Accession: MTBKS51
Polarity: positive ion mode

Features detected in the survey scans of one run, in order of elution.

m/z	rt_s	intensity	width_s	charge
135.119	241	3.7e1	3	-
815.334	241	3.7e1	4	-
831.342	241	4.8e1	4	-
141.961	244	9.4e1	40	-
128.953	245	8.3e1	56	-
492.157	245	6.0e1	2	-
158.004	245	1.0e2	52	-
503.199	245	7.1e1	4	1
237.075	245	6.5e1	3	-
186.961	247	8.1e1	19	-
369.120	247	4.4e1	6	-
339.111	249	6.8e1	5	-
809.258	249	5.2e1	3	1
698.633	250	1.1e2	4	2
1181.311	250	6.9e1	4	-
1376.352	250	4.4e1	4	-
1342.372	250	4.0e1	4	-
355.117	250	4.1e1	6	1
186.958	251	9.3e1	32	-
326.068	252	9.6e1	3	1
353.175	252	9.0e1	3	-
335.162	252	5.2e1	2	-
1373.374	252	6.1e1	4	1
484.190	253	1.1e2	3	-
154.991	254	3.9e1	5	-
617.161	255	4.5e1	3	-
287.059	255	4.3e1	3	-
487.040	256	4.7e1	4	-
127.040	256	1.3e2	3	-
699.180	256	1.1e2	3	-
376.048	256	8.4e1	3	-
971.212	256	6.9e1	4	-
162.057	256	6.3e1	3	-
418.071	256	5.8e1	4	-
361.089	256	5.8e1	4	-
109.030	256	4.6e1	3	-
305.125	256	4.6e1	3	-
231.053	257	1.3e2	4	-
377.052	257	9.7e1	5	1
387.200	257	6.3e1	5	-
